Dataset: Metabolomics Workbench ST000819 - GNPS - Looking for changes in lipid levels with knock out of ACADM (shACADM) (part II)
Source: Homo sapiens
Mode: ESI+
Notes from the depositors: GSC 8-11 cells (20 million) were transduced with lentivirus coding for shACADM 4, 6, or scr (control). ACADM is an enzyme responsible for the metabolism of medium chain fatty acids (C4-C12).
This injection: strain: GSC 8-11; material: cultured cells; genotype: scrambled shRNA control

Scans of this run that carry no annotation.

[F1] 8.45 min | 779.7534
DOMINANT, >50%: 132.138, 779.754
MINOR, 5-20%: 744.616, 762.648
TRACE, <5%: 86.100, 221.048, 222.051, 388.298, 461.283, 474.333, 720.580, 726.596, 732.586, 777.149

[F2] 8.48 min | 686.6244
DOMINANT, >50%: 385.331, 651.590, 669.602

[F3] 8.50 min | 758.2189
DOMINANT, >50%: 758.220
MINOR, 5-20%: 281.051, 341.017, 429.087, 503.106
TRACE, <5%: 147.066, 207.032, 221.084, 266.999, 295.102, 326.966, 355.070, 415.035, 741.192

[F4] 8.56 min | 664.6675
DOMINANT, >50%: 549.486
MAJOR, 20-50%: 608.389, 629.538, 646.638
MINOR, 5-20%: 59.064, 132.135, 279.290, 496.266, 552.318, 552.337, 577.427, 629.498, 647.557, 647.585
TRACE, <5%: 264.261, 278.279, 313.283, 341.309, 377.262, 440.203, 495.249, 551.324, 565.574, 608.428, 647.420, 647.479, 647.677, 662.495

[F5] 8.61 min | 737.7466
DOMINANT, >50%: 737.741
MINOR, 5-20%: 88.114, 632.633, 649.630, 650.635, 650.667
TRACE, <5%: 59.063, 89.116, 101.111, 102.129, 132.139, 179.002, 263.268, 264.266, 314.286, 431.285, 432.290, 579.517, 579.548, 620.611, 620.645, 631.611, 646.642, 684.537, 702.562, 702.595, 720.530, 735.383

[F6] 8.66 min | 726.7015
DOMINANT, >50%: 726.700
MINOR, 5-20%: 88.115, 350.339
TRACE, <5%: 59.063, 89.120, 165.089, 335.120, 351.346, 363.280, 453.353, 585.515, 611.543, 628.534, 667.459, 668.658, 685.442, 709.609

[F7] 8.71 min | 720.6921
DOMINANT, >50%: 605.548, 720.694
MAJOR, 20-50%: 579.532
MINOR, 5-20%: 184.072, 703.609
TRACE, <5%: 59.064, 296.289, 418.338, 421.330, 423.347, 601.503, 601.529, 603.527, 644.631, 685.602, 702.693, 703.474, 703.494, 703.523, 703.691

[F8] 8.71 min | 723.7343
DOMINANT, >50%: 706.504, 723.729
MINOR, 5-20%: 59.064, 88.114, 249.251, 580.357, 608.575, 618.614, 625.512, 636.628, 650.645, 663.514
TRACE, <5%: 706.433

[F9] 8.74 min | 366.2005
DOMINANT, >50%: 279.092
MAJOR, 20-50%: 88.113, 366.196
MINOR, 5-20%: 201.046
TRACE, <5%: 84.082, 181.061, 195.123, 223.107, 265.120, 279.176, 282.172, 283.133, 283.173, 283.213, 289.133, 296.911, 308.221, 313.266, 324.194, 331.188, 331.247, 331.952, 348.986, 349.168, 349.188, 349.228, 349.252, 349.285

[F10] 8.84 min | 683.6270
DOMINANT, >50%: 683.623
MINOR, 5-20%: 610.399, 638.637, 665.666, 666.460
TRACE, <5%: 59.063, 59.071, 60.048, 265.268, 311.299, 384.316, 410.332, 579.529, 665.713

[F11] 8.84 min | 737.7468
DOMINANT, >50%: 737.746
MAJOR, 20-50%: 88.113, 632.633
MINOR, 5-20%: 264.267, 650.644
TRACE, <5%: 282.275, 602.623, 614.625, 702.572, 720.530, 735.383

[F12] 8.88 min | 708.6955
DOMINANT, >50%: 708.694
MAJOR, 20-50%: 59.064
MINOR, 5-20%: 632.629
TRACE, <5%: 264.267, 614.620, 650.644, 706.427

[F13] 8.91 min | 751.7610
DOMINANT, >50%: 751.759
MAJOR, 20-50%: 102.129, 710.384
MINOR, 5-20%: 88.114, 632.630, 634.636, 650.647
TRACE, <5%: 101.108, 118.125, 264.268, 265.270, 266.275, 432.351, 602.639, 614.614, 614.641, 616.629, 633.630, 650.615, 651.668, 652.654, 660.661, 691.523, 694.356, 709.389

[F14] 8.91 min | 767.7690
DOMINANT, >50%: 118.123
MINOR, 5-20%: 632.628, 709.383
TRACE, <5%: 86.097, 101.121, 117.103, 118.088, 132.138, 264.268, 626.514, 632.654, 650.646, 652.543, 708.506

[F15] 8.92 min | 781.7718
DOMINANT, >50%: 132.138, 781.773
TRACE, <5%: 86.097, 699.628, 746.598, 746.633, 764.651

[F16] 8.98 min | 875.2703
DOMINANT, >50%: 875.262
MAJOR, 20-50%: 184.072, 690.646
MINOR, 5-20%: 689.646
TRACE, <5%: 59.062, 185.076, 636.472, 808.473, 872.933

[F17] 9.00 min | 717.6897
DOMINANT, >50%: 717.695
MINOR, 5-20%: 59.063, 700.598
TRACE, <5%: 165.093, 184.071, 350.339, 429.310, 430.377, 431.379, 547.478, 573.489, 576.514, 602.521, 610.273, 659.638, 670.634, 687.659, 687.685, 699.594, 699.686, 700.504

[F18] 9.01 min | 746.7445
DOMINANT, >50%: 605.549
MAJOR, 20-50%: 88.114, 184.072, 631.565
MINOR, 5-20%: 102.128, 339.288, 425.361, 447.383, 711.623, 729.640
TRACE, <5%: 59.065, 341.306, 351.340, 369.346, 395.371, 421.367, 445.330, 473.331, 645.592, 659.658, 660.648, 678.676, 711.655, 728.586, 729.549, 729.574, 729.663

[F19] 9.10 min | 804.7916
DOMINANT, >50%: 804.787
MINOR, 5-20%: 88.114, 184.073, 379.368, 413.265, 414.270, 746.588
TRACE, <5%: 350.341, 351.341, 380.373, 605.549, 619.556, 619.591, 663.561, 663.624, 663.655, 663.670, 689.617, 689.643, 717.685, 744.619, 745.508, 745.704, 746.629, 751.439, 762.630, 786.645, 787.626

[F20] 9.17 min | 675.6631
DOMINANT, >50%: 640.625
MAJOR, 20-50%: 360.351, 642.666
MINOR, 5-20%: 641.684, 642.087, 642.283, 642.479, 658.636, 675.663
TRACE, <5%: 281.284, 359.345, 638.579, 641.917, 642.880

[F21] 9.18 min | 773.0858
DOMINANT, >50%: 773.091
MAJOR, 20-50%: 612.885
MINOR, 5-20%: 613.887
TRACE, <5%: 114.093, 115.092, 184.081, 613.859, 641.629, 712.570, 755.605

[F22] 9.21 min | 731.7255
DOMINANT, >50%: 731.725
MINOR, 5-20%: 74.100, 184.073, 714.635
TRACE, <5%: 308.298, 339.291, 390.307, 476.302, 575.494, 590.555, 601.497, 601.534, 696.629, 714.669

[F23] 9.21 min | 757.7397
DOMINANT, >50%: 757.741
MAJOR, 20-50%: 100.113
MINOR, 5-20%: 337.241, 338.244, 697.590
TRACE, <5%: 83.090, 397.290, 398.294, 417.316, 637.556, 696.594, 722.658, 740.524, 740.595, 740.663

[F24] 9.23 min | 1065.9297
DOMINANT, >50%: 391.284, 640.627
MAJOR, 20-50%: 675.667
MINOR, 5-20%: 149.023, 279.159, 1065.942
TRACE, <5%: 113.133, 167.035, 261.145, 360.352, 392.286, 408.306, 658.638, 978.785

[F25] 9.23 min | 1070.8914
DOMINANT, >50%: 413.266, 680.618, 1070.884
TRACE, <5%: 391.280, 414.272, 661.669, 663.441, 679.604

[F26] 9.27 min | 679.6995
DOMINANT, >50%: 661.667
MINOR, 5-20%: 264.268, 265.271, 643.656
TRACE, <5%: 252.269, 253.271, 282.279, 283.282, 631.656, 644.640

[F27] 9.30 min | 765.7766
DOMINANT, >50%: 765.778
MINOR, 5-20%: 88.113, 660.660, 678.678
TRACE, <5%: 59.064, 102.128, 264.265, 370.347, 548.459, 580.535, 601.507, 642.636, 678.711, 707.535, 730.690, 748.706

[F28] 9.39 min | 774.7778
DOMINANT, >50%: 774.779
MINOR, 5-20%: 88.113, 756.722
TRACE, <5%: 184.073, 264.268, 313.271, 350.345, 363.292, 369.350, 395.377, 449.399, 451.426, 474.469, 492.478, 501.433, 502.502, 507.432, 518.497, 520.505, 633.592, 659.580, 659.615, 687.666, 739.664, 757.621, 757.666

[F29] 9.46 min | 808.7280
DOMINANT, >50%: 808.738
MINOR, 5-20%: 88.113, 184.073, 773.622
TRACE, <5%: 146.155, 253.022, 313.276, 404.349, 505.277, 521.451, 523.471, 535.474, 535.497, 566.561, 577.518, 603.504, 667.598, 721.593, 748.641, 757.574, 757.592, 773.578, 775.588, 790.806, 791.574, 791.606, 791.668

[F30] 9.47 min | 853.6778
DOMINANT, >50%: 853.683
MINOR, 5-20%: 59.063, 601.517, 602.521
TRACE, <5%: 132.139, 297.064, 550.353, 551.474, 569.299, 579.518, 580.509, 601.614, 654.543, 766.479, 788.590, 802.582, 802.631, 817.658, 818.638, 818.668, 835.475, 836.664, 836.675, 836.701
